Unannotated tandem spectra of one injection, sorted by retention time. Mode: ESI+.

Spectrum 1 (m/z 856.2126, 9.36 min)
299.0505 = 8
301.0470 = 6
355.0606 = 20
356.0609 = 16
357.0588 = 22
358.0591 = 9
359.0200 = 7
361.0165 = 8
373.0893 = 7
856.2122 = 100

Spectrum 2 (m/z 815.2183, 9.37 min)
149.0196 = 19
167.0318 = 19
221.0666 = 23
239.0783 = 42
281.0377 = 19
284.9957 = 23
299.0491 = 60
355.0605 = 100
356.0614 = 36
359.0192 = 25

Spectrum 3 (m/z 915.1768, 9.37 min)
299.0508 = 4
355.0585 = 4
356.0609 = 4
357.0578 = 5
855.2119 = 28
856.2111 = 25
857.2107 = 15
858.2121 = 10
859.2065 = 5
915.1790 = 100

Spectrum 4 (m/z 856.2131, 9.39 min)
223.0456 = 6
299.0502 = 7
355.0603 = 17
356.0609 = 16
357.0585 = 18
358.0592 = 8
359.0182 = 7
361.0183 = 6
373.0885 = 6
856.2117 = 100

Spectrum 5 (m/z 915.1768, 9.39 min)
355.0585 = 9
357.0589 = 6
359.0208 = 6
855.2093 = 60
856.2101 = 46
857.2112 = 37
858.2087 = 25
859.2069 = 13
860.2063 = 5
915.1772 = 100

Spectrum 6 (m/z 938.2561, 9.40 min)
223.0458 = 44
237.0621 = 64
299.0514 = 48
355.0605 = 100
356.0595 = 36
371.0906 = 41
429.0838 = 41
855.2148 = 71
856.2115 = 50
857.2143 = 45

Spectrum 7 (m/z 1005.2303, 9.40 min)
223.0444 = 4
299.0500 = 2
355.0608 = 7
356.0602 = 5
357.0602 = 3
371.0880 = 2
429.0838 = 3
430.0801 = 2
431.0847 = 2
1005.2300 = 100

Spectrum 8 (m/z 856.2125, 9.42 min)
299.0502 = 8
355.0597 = 18
356.0617 = 15
357.0585 = 22
358.0594 = 9
361.0175 = 6
371.0923 = 6
373.0898 = 8
431.0816 = 8
856.2120 = 100

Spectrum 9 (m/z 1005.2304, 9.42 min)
223.0444 = 2
299.0495 = 2
355.0604 = 5
356.0606 = 5
357.0585 = 3
359.0191 = 2
371.0935 = 2
430.0820 = 2
431.0801 = 2
1005.2318 = 100

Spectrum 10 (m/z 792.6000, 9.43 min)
198.9555 = 2
313.2596 = 1
577.5193 = 1
756.5367 = 1
789.5507 = 1
789.5863 = 1
790.5417 = 1
790.6080 = 1
792.5996 = 100

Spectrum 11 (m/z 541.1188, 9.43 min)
149.0183 = 2
283.0352 = 4
299.0481 = 5
300.0504 = 3
301.0463 = 5
302.0457 = 2
417.0272 = 2
538.4790 = 3
539.4341 = 1
541.1180 = 100

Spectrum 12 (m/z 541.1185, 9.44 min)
149.0201 = 2
167.0318 = 2
281.0352 = 2
299.0490 = 5
300.0480 = 4
301.0476 = 5
302.0465 = 3
417.0300 = 2
538.4799 = 4
541.1183 = 100

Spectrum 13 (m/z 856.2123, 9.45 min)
299.0496 = 8
355.0602 = 18
356.0614 = 19
357.0585 = 24
358.0587 = 10
359.0206 = 7
361.0178 = 6
371.0939 = 6
373.0885 = 7
856.2126 = 100

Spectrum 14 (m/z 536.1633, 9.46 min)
147.0406 = 13
149.0195 = 17
167.0313 = 22
239.0777 = 15
281.0374 = 46
299.0496 = 100
300.0478 = 28
326.9576 = 14
344.9668 = 23
415.0306 = 17

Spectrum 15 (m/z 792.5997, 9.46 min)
194.9852 = 2
198.9541 = 11
577.5164 = 5
623.3630 = 2
750.6014 = 3
789.5805 = 4
790.4844 = 2
790.5491 = 2
790.5947 = 5
792.6010 = 100

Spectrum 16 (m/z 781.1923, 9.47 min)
223.0450 = 16
284.9952 = 13
299.0509 = 18
355.0613 = 45
356.0633 = 18
357.0581 = 23
359.0225 = 17
371.0897 = 13
429.0811 = 10
781.1909 = 100

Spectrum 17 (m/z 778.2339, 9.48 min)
223.0459 = 36
284.9963 = 25
299.0489 = 42
355.0604 = 100
356.0616 = 37
357.0577 = 21
359.0196 = 41
371.0921 = 32
429.0836 = 34
776.6016 = 22

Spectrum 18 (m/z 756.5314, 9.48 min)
208.1880 = 2
231.1783 = 2
264.2533 = 7
574.5548 = 4
710.5777 = 4
736.6039 = 2
737.6076 = 2
753.5708 = 4
754.5649 = 6
756.5317 = 100

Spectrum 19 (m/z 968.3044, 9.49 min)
237.0628 = 100
341.0037 = 31
355.0600 = 81
356.0621 = 29
357.0582 = 31
371.0952 = 47
429.0839 = 53
431.0807 = 30
467.0988 = 43
855.2135 = 35

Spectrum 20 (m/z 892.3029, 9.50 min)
355.0598 = 63
447.0868 = 41
467.0999 = 36
481.1138 = 38
541.1211 = 97
542.1189 = 35
543.1153 = 37
555.1333 = 100
556.1330 = 53
557.1359 = 52

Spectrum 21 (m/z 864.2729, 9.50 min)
223.0452 = 23
299.0496 = 40
355.0607 = 100
356.0609 = 33
359.0199 = 32
369.0768 = 61
370.0769 = 28
371.0885 = 40
385.1095 = 28
429.0839 = 22

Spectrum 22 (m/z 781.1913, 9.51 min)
223.0442 = 9
281.0373 = 6
299.0488 = 8
300.0485 = 8
355.0601 = 16
356.0598 = 13
357.0584 = 18
361.0151 = 8
777.5674 = 7
781.1929 = 100

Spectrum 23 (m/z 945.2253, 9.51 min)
237.0626 = 8
355.0598 = 8
356.0631 = 6
357.0573 = 6
359.0176 = 3
371.0932 = 3
429.0789 = 4
430.0833 = 3
781.1917 = 3
945.2274 = 100

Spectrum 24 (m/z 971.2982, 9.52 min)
223.0419 = 1
237.0601 = 4
297.0697 = 1
299.0513 = 2
355.0634 = 3
356.0641 = 1
371.0968 = 2
373.0820 = 2
429.0826 = 2
971.2979 = 100

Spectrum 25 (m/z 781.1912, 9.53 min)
223.0464 = 7
299.0460 = 8
301.0464 = 7
355.0610 = 16
356.0605 = 10
357.0584 = 17
359.0219 = 7
736.5884 = 11
777.5912 = 8
781.1913 = 100

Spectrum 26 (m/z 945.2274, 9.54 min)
223.0408 = 4
237.0578 = 4
299.0574 = 3
356.0556 = 3
357.0576 = 6
371.0953 = 5
781.1897 = 4
782.1859 = 4
943.2429 = 8
945.2263 = 100

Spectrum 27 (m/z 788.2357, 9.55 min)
237.0611 = 32
284.9964 = 23
299.0506 = 34
355.0602 = 100
356.0622 = 37
359.0201 = 33
371.0912 = 48
429.0847 = 22
785.1888 = 26
785.5523 = 27

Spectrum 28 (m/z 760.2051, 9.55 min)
223.0459 = 54
225.0249 = 19
284.9965 = 22
299.0492 = 57
355.0605 = 100
356.0615 = 37
359.0203 = 19
371.0921 = 32
429.0824 = 20
757.0342 = 23

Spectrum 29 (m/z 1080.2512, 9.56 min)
223.0444 = 2
299.0496 = 3
355.0601 = 8
356.0638 = 3
357.0601 = 4
371.0941 = 5
373.0887 = 2
429.0824 = 3
1078.2957 = 3
1080.2510 = 100

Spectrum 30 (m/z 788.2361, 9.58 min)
223.0459 = 19
237.0624 = 69
281.0370 = 17
284.9966 = 18
299.0496 = 46
355.0607 = 100
356.0614 = 30
359.0197 = 40
371.0921 = 32
429.0829 = 32

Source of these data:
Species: Rivulariaceae (cyanobacteria)
MS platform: maXis
Method: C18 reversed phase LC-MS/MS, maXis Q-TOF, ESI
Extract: crude extract
Title: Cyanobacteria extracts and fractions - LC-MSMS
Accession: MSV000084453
